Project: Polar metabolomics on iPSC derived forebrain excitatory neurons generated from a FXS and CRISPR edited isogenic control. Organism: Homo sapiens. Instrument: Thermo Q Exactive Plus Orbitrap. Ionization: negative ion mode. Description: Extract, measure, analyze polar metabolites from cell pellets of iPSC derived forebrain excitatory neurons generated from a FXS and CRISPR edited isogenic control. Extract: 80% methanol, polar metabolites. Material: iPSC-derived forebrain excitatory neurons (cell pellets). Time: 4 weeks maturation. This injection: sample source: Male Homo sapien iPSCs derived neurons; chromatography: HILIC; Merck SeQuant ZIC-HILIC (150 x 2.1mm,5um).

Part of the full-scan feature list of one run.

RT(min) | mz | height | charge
1.86 | 418.777 | 3.0e5 | 2
1.88 | 339.200 | 9.4e5 | 1
1.88 | 748.530 | 3.2e5 | 1
1.89 | 265.148 | 3.5e6 | 1
1.89 | 311.169 | 3.3e6 | 1
1.89 | 325.184 | 2.5e6 | 1
1.91 | 297.153 | 1.8e6 | 1
1.91 | 766.541 | 7.0e5 | 1
1.91 | 764.525 | 4.1e5 | 1
1.91 | 722.515 | 2.7e5 | 1
1.91 | 283.264 | 3.6e7 | 1
1.91 | 473.283 | 1.0e6 | 1
1.93 | 277.145 | 8.4e5 | 1
1.93 | 536.505 | 8.1e5 | 1
1.93 | 750.546 | 3.7e5 | 1
1.93 | 165.040 | 3.2e5 | -
1.93 | 281.249 | 9.7e5 | -
1.93 | 564.537 | 4.6e5 | -
1.95 | 76.003 | 3.6e5 | -
1.95 | 842.556 | 2.8e5 | 1
1.95 | 279.233 | 2.7e5 | 1
1.96 | 255.233 | 6.1e7 | 1
1.96 | 447.135 | 1.3e6 | 1
1.96 | 297.244 | 5.4e5 | 1
1.98 | 820.573 | 1.1e6 | 1
1.98 | 818.557 | 5.7e5 | 1
1.98 | 299.259 | 4.6e5 | 1
1.98 | 846.588 | 3.6e5 | 1
1.98 | 269.249 | 3.3e5 | -
1.98 | 269.212 | 7.6e5 | 1
1.98 | 241.217 | 7.1e5 | 1
1.98 | 253.217 | 5.5e5 | 1
1.98 | 269.131 | 5.3e5 | 1
1.98 | 248.080 | 5.2e5 | 2
2.00 | 227.201 | 6.0e6 | 1
2.00 | 374.245 | 1.8e6 | 1
2.00 | 792.540 | 8.8e5 | 1
2.02 | 236.096 | 1.5e6 | 1
2.02 | 794.556 | 6.2e5 | 1
2.02 | 213.186 | 4.3e5 | -
2.02 | 205.159 | 4.2e5 | -
2.02 | 303.233 | 3.0e5 | 1
2.03 | 293.176 | 2.8e6 | 1
2.03 | 271.228 | 5.8e5 | 1
2.03 | 385.179 | 3.0e5 | 1
2.05 | 106.040 | 1.7e7 | -
2.05 | 131.035 | 2.1e6 | -
2.05 | 91.029 | 2.0e6 | -
2.05 | 134.035 | 1.6e6 | -
2.05 | 199.170 | 1.6e6 | 1
2.05 | 269.140 | 9.6e5 | -
2.05 | 175.062 | 7.8e5 | -
2.05 | 172.062 | 6.6e5 | -
2.05 | 213.089 | 4.9e5 | -
2.05 | 249.149 | 4.8e5 | 1
2.05 | 133.040 | 4.6e5 | -
2.05 | 210.078 | 4.6e5 | -
2.05 | 190.073 | 4.3e5 | -
2.05 | 158.046 | 4.3e5 | -
2.05 | 185.082 | 4.0e5 | -
2.05 | 265.108 | 3.9e5 | -
2.05 | 116.024 | 3.8e5 | -
2.05 | 214.073 | 3.7e5 | -
2.05 | 216.089 | 3.5e5 | -
2.05 | 174.078 | 3.4e5 | -
2.05 | 156.056 | 3.4e5 | -
2.05 | 196.062 | 3.3e5 | -
2.05 | 212.094 | 3.1e5 | -
2.05 | 146.054 | 2.7e5 | -
2.07 | 185.154 | 3.7e5 | -
2.07 | 228.089 | 3.1e5 | -
2.07 | 117.020 | 3.0e5 | -
2.08 | 530.326 | 7.6e5 | 1
2.10 | 528.310 | 2.3e6 | 1
2.10 | 237.149 | 5.3e5 | 1
2.10 | 673.482 | 3.1e5 | -
2.10 | 526.294 | 6.7e5 | 1
2.12 | 937.267 | 6.2e6 | 1
2.12 | 171.138 | 8.7e5 | 1
2.12 | 117.033 | 4.0e5 | -
2.12 | 78.958 | 3.8e5 | -
2.12 | 233.561 | 3.5e5 | -
2.12 | 763.562 | 3.4e5 | 1
2.12 | 468.129 | 2.1e8 | 1
2.12 | 468.454 | 3.0e5 | 1
2.14 | 500.279 | 3.3e6 | 1
2.14 | 253.145 | 1.4e6 | -
2.14 | 134.046 | 1.4e6 | -
2.14 | 209.154 | 1.0e6 | -
2.14 | 174.980 | 3.6e5 | -
2.17 | 157.122 | 2.0e6 | 1
2.17 | 478.294 | 4.1e5 | 1
2.19 | 107.035 | 7.1e6 | -
2.19 | 221.082 | 3.7e5 | 1
2.21 | 452.279 | 5.7e5 | 1
2.24 | 83.024 | 3.4e6 | -
2.24 | 91.029 | 1.8e6 | 1
2.24 | 136.051 | 9.1e5 | -
2.24 | 161.046 | 3.4e5 | -
2.24 | 158.046 | 3.3e5 | -
